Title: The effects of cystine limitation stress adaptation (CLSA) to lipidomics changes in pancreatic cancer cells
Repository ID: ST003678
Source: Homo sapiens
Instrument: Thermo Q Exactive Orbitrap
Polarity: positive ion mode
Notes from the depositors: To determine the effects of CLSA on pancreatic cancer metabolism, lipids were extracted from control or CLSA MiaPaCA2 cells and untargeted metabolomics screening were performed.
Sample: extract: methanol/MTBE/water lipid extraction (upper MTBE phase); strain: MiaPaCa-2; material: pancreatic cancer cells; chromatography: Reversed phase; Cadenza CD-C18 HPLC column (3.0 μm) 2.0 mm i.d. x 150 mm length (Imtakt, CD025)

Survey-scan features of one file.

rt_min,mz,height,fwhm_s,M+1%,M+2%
4.37,255.2318,5.9e5,16,-,-
4.42,402.3214,1.3e6,17,-,-
4.42,659.2874,8.5e5,16,-,-
4.42,512.4159,8.2e5,14,-,-
4.42,399.3582,6.6e5,11,-,-
4.42,695.3585,6.4e5,19,-,-
4.46,637.3041,4.6e6,21,30,-
4.46,710.3946,4.4e6,23,-,-
4.46,654.8340,1.2e6,13,-,-
4.46,666.0012,4.0e5,23,-,-
4.46,1015.5326,4.0e5,13,-,-
4.46,1361.7102,3.9e5,10,-,-
4.51,552.3029,3.9e5,32,-,-
4.56,304.2999,4.5e6,11,24,-
4.56,682.3635,3.0e6,19,39,-
4.56,530.3244,3.0e6,16,33,-
4.56,523.3591,2.6e6,16,22,-
4.56,468.3896,1.1e6,21,-,-
4.56,1290.6292,9.4e5,19,-,-
4.56,696.8800,4.8e5,11,-,-
4.59,711.3977,1.8e6,23,32,-
4.59,1374.7237,9.0e5,19,71,-
4.59,242.2842,4.8e5,40,-,-
4.59,1360.7064,4.8e5,8,-,-
4.64,316.2846,4.4e6,16,-,-
4.64,390.2123,8.3e5,286,-,-
4.64,665.4997,5.8e5,24,-,-
4.64,385.3424,4.2e5,11,-,-
4.64,741.4352,3.6e5,16,-,-
4.68,408.3236,2.3e6,16,31,-
4.68,299.2580,1.4e6,16,25,-
4.68,400.3787,1.3e6,19,33,-
4.68,424.3633,1.0e6,16,-,-
4.68,281.2475,9.5e5,16,-,-
4.68,402.3580,9.2e5,16,-,-
4.68,174.1125,3.9e5,45,-,-
4.72,372.3472,3.2e6,17,27,-
4.72,270.3155,3.0e6,19,22,-
4.72,420.3109,2.6e6,22,35,-
4.72,380.3370,1.0e6,17,-,-
4.72,358.3317,8.2e5,19,-,-
4.72,386.3628,7.9e5,16,-,-
4.72,324.2899,5.7e5,8,-,-
4.74,269.0994,1.2e6,17,-,-
4.74,317.2879,9.1e5,16,-,-
4.74,518.3211,8.8e5,11,-,-
4.74,405.3035,6.9e5,21,-,-
4.78,420.3320,1.5e6,21,-,-
4.78,211.1329,5.6e5,24,-,-
4.78,664.4194,3.7e5,9,-,-
4.82,434.3394,5.5e6,24,29,-
4.82,480.3079,2.9e6,19,25,-
4.82,256.2998,5.0e5,11,-,-
4.82,335.2256,4.1e5,24,-,-
4.82,504.4260,4.0e5,13,-,-
4.82,352.3209,3.7e5,13,-,-
4.86,144.1747,4.2e6,98,-,-
4.86,388.3056,1.1e6,29,17,-
4.86,336.3107,1.1e6,17,-,-
4.86,384.3472,8.5e5,39,19,-
4.86,199.1887,3.6e5,65,-,-
4.90,311.2580,3.4e6,29,24,-
4.90,411.3581,1.9e6,17,25,-
4.90,398.3629,1.3e6,25,35,-
4.90,576.3753,6.3e5,26,-,-
4.90,285.2425,4.9e5,26,-,-
4.90,426.2334,3.5e5,27,-,-
4.94,412.3785,2.6e6,37,34,-
4.94,328.2846,1.5e6,35,29,-
4.94,356.3158,6.2e5,20,-,-
4.94,404.3371,6.1e5,17,-,-
4.94,506.2967,5.2e5,15,-,-
4.94,269.1382,3.9e5,41,-,-
4.94,421.3353,3.7e5,15,-,-
4.99,370.3315,1.2e6,42,-,-
4.99,251.1853,8.5e5,133,-,-
4.99,292.2846,6.9e5,20,-,-
4.99,482.3241,6.5e5,11,-,-
4.99,488.4311,6.3e5,17,-,-
4.99,360.3109,3.8e5,40,-,-
4.99,156.1747,3.5e5,14,-,-
5.03,454.2926,1.9e6,17,29,-
5.03,286.3105,8.7e5,17,-,-
5.03,406.3678,4.4e5,11,-,-
5.03,159.1937,4.3e5,76,-,-
5.03,388.3421,3.9e5,29,-,-
5.03,235.1692,3.5e5,76,-,-
5.07,346.2951,1.7e6,19,31,-
5.07,428.3008,4.5e5,26,-,-
5.07,333.2466,4.2e5,53,-,-
5.11,493.3201,4.8e5,25,-,-
5.11,379.2841,4.4e5,16,-,-
5.11,248.1857,3.9e5,14,-,-
5.14,396.3109,3.1e6,28,26,-
5.14,276.1805,8.5e5,108,-,-
5.14,508.4000,6.6e5,18,-,-
5.14,694.5197,4.7e5,19,-,-
5.14,594.3847,4.3e5,47,-,-
5.14,400.3057,3.8e5,60,-,-
5.18,481.3114,7.2e5,17,-,-
5.18,480.4050,5.9e5,22,-,-
5.18,450.3215,5.4e5,37,-,-
5.18,186.1126,3.7e5,33,-,-
5.22,330.3002,4.1e5,17,-,-
5.22,227.2482,3.5e5,16,-,-
5.30,374.3265,1.7e6,28,24,-
5.30,356.3522,1.7e6,16,28,-
5.30,255.2318,9.3e5,18,-,-
5.30,272.2583,8.8e5,16,-,-
5.30,328.3210,6.5e5,18,-,-
5.30,314.3053,6.3e5,22,-,-
5.30,422.3395,5.8e5,18,-,-
5.30,357.2995,4.3e5,17,-,-
5.33,458.4205,1.3e6,26,29,-
5.33,416.3735,9.2e5,34,-,-
5.33,342.3367,8.4e5,16,-,-
5.33,444.4047,5.3e5,13,-,-
5.33,430.3892,4.7e5,37,-,-
5.33,386.3628,4.3e5,17,-,-
5.33,358.2949,4.3e5,37,-,-
5.38,436.3422,1.1e6,17,28,-
5.38,652.4183,1.1e6,17,46,-
5.38,335.2214,9.4e5,19,-,-
5.38,509.3717,5.5e5,12,-,-
5.38,394.2954,4.5e5,14,-,-
5.38,167.1067,4.5e5,45,-,-
5.40,234.1700,3.5e5,30,-,-
5.44,480.3449,5.5e6,17,28,-
5.44,258.1701,4.6e5,67,-,-
5.44,331.2310,4.1e5,17,-,-
5.44,333.2102,3.8e5,22,-,-
5.48,378.3002,4.2e5,31,-,-
5.48,213.1486,3.8e5,35,-,-
5.50,422.3263,1.6e6,33,33,-
5.50,536.4313,4.6e5,28,-,-
5.50,258.2064,4.4e5,39,-,-
5.50,173.2094,4.3e5,24,-,-
5.50,506.4228,3.9e5,17,-,-
5.54,419.3186,1.4e6,34,-,-
5.54,328.2119,6.8e5,113,-,-
5.54,286.1650,5.2e5,147,-,-
5.54,292.2119,3.8e5,63,-,-
5.54,452.3372,3.8e5,31,-,-
5.62,506.3606,9.3e5,21,32,-
5.62,488.3583,4.5e5,30,-,-
5.62,638.4391,4.1e5,12,-,-
5.65,302.1962,1.4e6,480,-,-
5.65,182.9852,9.8e5,15,-,-
5.69,520.4394,5.3e5,27,-,-
5.69,370.3317,4.1e5,17,-,-
5.72,372.3109,1.9e6,17,28,-
5.72,218.1388,8.1e5,38,-,-
5.75,406.3681,1.1e6,15,-,-
5.75,300.1806,7.4e5,423,-,-
5.75,206.1388,4.4e5,17,-,-
5.75,168.1747,3.9e5,17,-,-
5.75,322.2741,3.7e5,13,-,-
5.79,330.1911,7.5e5,298,-,-
5.79,351.2571,3.9e5,45,-,-
5.79,392.3524,3.8e5,15,-,-
5.83,666.4341,5.1e6,21,40,12
5.83,277.1798,6.1e5,72,-,-
5.83,700.3744,3.7e5,12,-,-
5.87,438.2977,2.2e6,17,-,-
5.87,534.4156,4.5e5,43,-,-
5.87,347.2622,4.0e5,42,-,-
5.87,184.9857,3.8e5,64,-,-
5.90,294.1915,4.4e5,150,-,-
5.90,373.2780,3.6e5,21,-,-
5.92,508.3767,1.7e6,19,32,-
5.92,414.3215,5.0e5,19,-,-
5.92,359.2623,4.0e5,40,-,-
5.92,516.3170,3.5e5,155,-,-
5.96,375.2573,8.5e5,80,-,-
5.96,330.3003,7.6e5,48,-,-
5.96,376.3422,6.0e5,27,-,-
5.96,439.3014,5.7e5,12,-,-
5.96,460.4362,4.7e5,21,-,-
5.96,414.3943,4.6e5,41,-,-
5.96,476.3584,3.7e5,18,-,-
5.96,386.3629,3.5e5,23,-,-
5.96,305.1790,3.4e5,41,-,-
5.99,144.1748,4.4e6,12,-,-
6.03,216.1595,4.2e5,36,-,-
6.06,506.3606,7.5e5,15,-,-
6.14,309.3263,2.3e6,20,18,-
6.14,540.4030,9.0e5,19,-,-
6.14,333.2467,4.4e5,11,-,-
6.14,195.1381,3.8e5,24,-,-
6.17,440.3137,4.0e6,19,24,8
6.17,439.2824,5.6e5,17,-,-
6.17,290.2327,5.1e5,28,-,-
6.17,372.3473,5.1e5,14,-,-
6.21,256.2635,2.6e6,17,20,-
6.21,343.3683,4.9e5,11,-,-
6.25,300.2897,9.7e5,18,-,-
6.25,357.3839,6.5e5,14,-,-
6.29,494.3607,5.1e5,20,-,-
6.29,145.1781,5.0e5,126,-,-
6.29,466.3290,5.0e5,20,-,-
6.29,307.3108,3.9e5,10,-,-
6.29,400.3789,3.5e5,20,-,-
6.34,493.3766,1.1e6,16,37,-
6.34,294.1916,5.0e5,83,-,-
6.34,502.3742,4.5e5,25,-,-
6.34,197.1174,3.7e5,38,-,-
6.38,356.2431,1.2e6,350,-,-
6.38,550.3227,6.5e5,34,-,-
6.38,349.2414,5.7e5,39,-,-
6.38,562.3588,5.3e5,45,-,-
6.38,479.3049,4.3e5,48,-,-
6.38,442.2802,3.7e5,16,-,-
6.38,414.2487,3.5e5,40,-,-
6.42,282.2217,4.4e6,19,25,-
6.42,144.1748,4.0e6,40,-,-
6.42,320.2067,2.2e6,480,-,-
6.42,334.2223,1.9e6,455,20,-
6.42,406.2437,1.5e6,181,-,-
6.42,494.2964,1.1e6,131,-,-
6.42,350.2173,1.1e6,299,-,-
6.42,504.3170,8.6e5,315,-,-
6.42,462.2703,8.6e5,172,-,-
6.42,152.0707,6.3e5,128,-,-
6.42,480.2805,5.8e5,41,-,-
6.42,394.2073,5.7e5,50,-,-
6.42,478.2651,5.4e5,55,-,-
6.42,365.2366,4.9e5,33,-,-
6.42,465.3252,4.6e5,13,-,-
6.42,294.1548,4.6e5,31,-,-
6.42,437.2577,4.5e5,43,-,-
6.42,458.2751,3.5e5,27,-,-
6.42,474.3428,3.5e5,66,-,-
6.48,182.9853,1.1e6,27,-,-
6.48,364.2694,1.0e6,300,-,-
6.48,374.2174,9.6e5,332,-,-
6.48,363.2211,9.2e5,468,-,-
6.48,394.2438,8.9e5,48,-,-
6.48,323.1896,7.6e5,33,-,-
6.48,454.2649,6.6e5,21,-,-
6.48,522.2911,3.9e5,23,-,-
6.48,382.2437,3.5e5,36,-,-
6.53,376.2330,3.1e6,480,-,-
6.53,304.2999,2.8e6,19,-,-
6.53,376.1966,8.5e5,202,-,-
6.53,332.1704,7.5e5,52,-,-
6.53,280.1754,7.4e5,48,-,-
6.53,413.1782,7.1e5,23,-,-
6.53,289.1646,6.9e5,442,-,-
6.53,398.3268,6.8e5,22,24,-
6.53,327.1415,6.5e5,19,-,-
6.53,397.1834,6.2e5,19,-,-
6.53,369.1521,5.1e5,13,-,-
6.53,366.2123,5.1e5,19,-,-
6.53,329.1572,4.5e5,14,-,-
6.53,524.3067,4.4e5,26,-,-
6.53,568.3329,4.3e5,41,-,-
6.53,258.1336,4.2e5,29,-,-
6.53,427.4261,4.2e5,21,-,-
6.53,450.2336,4.2e5,48,-,-
6.53,383.1677,4.1e5,34,-,-
6.53,353.1570,4.1e5,14,-,-
6.53,584.3283,4.0e5,16,-,-
6.53,271.1153,3.9e5,31,-,-
6.53,262.1285,3.8e5,17,-,-
6.53,385.1834,3.7e5,26,-,-
6.53,538.3223,3.7e5,31,-,-
6.53,257.1384,3.5e5,41,-,-
6.55,440.4099,3.9e6,16,26,-
6.55,326.3054,1.5e6,18,-,-
6.55,339.1414,1.1e6,14,-,-
6.55,360.2016,9.8e5,45,-,-
6.55,320.1703,9.3e5,384,-,-
6.55,283.1152,8.6e5,16,-,-
6.55,358.3681,6.6e5,18,-,-
6.55,282.2791,5.7e5,18,-,-
6.55,438.2338,5.5e5,36,-,-
6.55,307.1945,5.4e5,37,-,-
6.55,348.2870,5.2e5,11,-,-
6.55,420.2227,5.1e5,65,-,-
6.55,508.2763,5.0e5,13,-,-
6.55,355.1153,4.7e5,13,-,-
6.55,338.1809,4.6e5,54,-,-
6.55,578.3535,4.5e5,46,-,-
6.55,433.3348,4.4e5,21,-,-
6.55,357.1520,4.3e5,11,-,-
6.55,546.3640,4.1e5,38,-,-
6.55,409.2264,4.0e5,56,-,-
6.55,245.1383,4.0e5,18,-,-
6.55,337.2049,4.0e5,18,-,-
6.55,540.3018,3.6e5,27,-,-
6.55,549.3461,3.6e5,24,-,-
6.55,269.0996,3.4e5,38,-,-
6.55,457.2048,3.4e5,24,-,-
6.61,492.2808,8.1e5,52,-,-
6.61,510.2914,7.7e5,26,-,-
6.61,295.1153,7.2e5,16,-,-
6.61,490.3738,6.8e5,17,-,-
6.61,404.2280,6.7e5,132,-,-
6.61,464.2494,6.3e5,18,-,-
6.61,341.1571,6.3e5,21,-,-
6.61,506.2964,6.2e5,81,-,-
6.61,526.2863,5.6e5,26,-,-
6.61,346.1860,5.6e5,87,-,-
6.61,352.2329,4.6e5,34,-,-
6.61,375.2123,4.6e5,29,-,-
6.61,381.2314,4.3e5,29,-,-
6.61,362.1808,4.3e5,44,-,-
6.61,548.3072,4.1e5,24,-,-
6.61,338.2173,4.0e5,31,-,-
6.61,566.3172,4.0e5,43,-,-
6.61,424.2542,3.5e5,20,-,-
6.66,478.3014,1.6e6,375,-,-
6.66,464.2858,1.0e6,388,-,-
6.66,490.3013,8.1e5,295,-,-
6.66,534.3277,7.0e5,272,-,-
6.66,610.3797,4.8e5,29,-,-
6.66,291.1632,4.1e5,24,-,-
6.66,399.3945,3.6e5,16,-,-
6.69,406.2801,4.7e6,431,-,-
6.69,460.2908,1.2e6,375,-,-
6.69,476.2858,9.1e5,394,-,-
6.69,302.1599,6.8e5,281,-,-
6.69,351.2572,4.7e5,55,-,-
6.69,537.3467,4.7e5,36,-,-
6.69,594.3849,4.7e5,43,-,-
6.69,579.3943,4.2e5,14,-,-
6.69,424.2908,4.2e5,44,-,-
6.69,486.3429,3.5e5,15,-,-
6.73,388.2331,7.4e5,147,-,-
6.73,566.3536,5.4e5,58,-,-
6.73,400.3060,4.2e5,21,-,-
6.73,507.3359,4.0e5,35,-,-
6.73,495.3000,3.6e5,30,-,-
6.77,452.2854,4.8e5,66,-,-
6.77,163.1329,4.0e5,8,-,-
6.77,453.2524,3.8e5,34,-,-
6.82,466.3014,4.7e5,71,-,-
6.82,228.1595,3.5e5,44,-,-
6.86,312.3624,1.5e6,23,-,-
6.86,256.2634,7.2e5,17,-,-
6.86,548.3431,5.8e5,133,-,-
6.86,628.4994,4.4e5,16,-,-
6.86,402.3579,4.2e5,21,-,-
6.86,305.1789,3.6e5,55,-,-
6.90,144.1747,3.9e6,12,-,-
6.90,421.2991,4.9e5,39,-,-
6.90,165.0911,4.7e5,35,-,-
6.90,488.2856,4.0e5,19,-,-
6.90,184.9857,4.0e5,29,-,-
6.90,432.2232,3.8e5,40,-,-
6.90,292.1391,3.7e5,39,-,-
6.94,444.4048,6.1e5,17,-,-
6.94,141.0910,4.7e5,116,-,-
6.97,360.3108,1.1e6,21,-,-
6.97,516.3897,5.3e5,25,-,-
6.97,524.3712,5.2e5,16,-,-
6.97,494.3607,5.0e5,15,-,-
6.97,201.1122,4.0e5,23,-,-
7.01,360.2380,2.6e6,442,-,-
7.01,288.2169,2.5e6,387,19,-
7.01,508.2757,4.9e5,28,-,-
7.01,442.3164,3.8e5,33,-,-
7.01,283.1539,3.6e5,25,-,-
7.05,420.2593,3.1e6,484,-,-
7.05,288.1806,2.1e6,437,-,-
7.05,153.0910,7.4e5,108,-,-
7.05,311.2580,7.1e5,15,-,-
7.05,424.3422,6.8e5,16,-,-
7.05,347.2259,6.0e5,15,-,-
7.05,584.4731,5.5e5,15,-,-
7.05,412.3785,4.0e5,13,-,-
7.05,418.3165,3.7e5,27,-,-
7.05,291.1996,3.6e5,20,-,-
7.05,199.1806,3.5e5,58,-,-
7.08,232.1544,2.1e6,488,-,-
7.08,304.2999,1.0e6,10,-,-
7.08,369.3841,8.5e5,19,-,-
7.08,318.2639,4.3e5,42,-,-
7.11,336.2532,9.1e5,14,-,-
7.11,428.3735,8.6e5,19,-,-
7.18,540.4472,6.0e5,14,23,-
7.18,347.2622,5.1e5,77,-,-
7.18,394.2075,4.8e5,12,-,-
7.21,282.2792,9.5e5,21,-,-
7.28,144.1747,4.6e6,37,-,-
7.28,370.2740,1.1e6,17,28,-
7.28,433.2991,8.1e5,137,-,-
7.28,454.3681,5.0e5,15,-,-
7.31,316.2119,1.5e6,360,-,-
7.35,346.2224,2.6e6,482,-,-
7.35,496.4209,4.8e5,17,-,-
7.35,580.3692,3.5e5,18,-,-
7.40,372.2745,1.3e6,368,-,-
7.40,182.9853,8.0e5,10,-,-
7.40,334.2588,6.2e5,86,-,-
7.40,249.1528,3.7e5,23,-,-
7.40,168.1384,3.5e5,47,-,-
7.40,255.1225,3.5e5,23,-,-
7.43,594.3847,5.3e5,35,-,-
7.43,270.2791,5.0e5,24,-,-
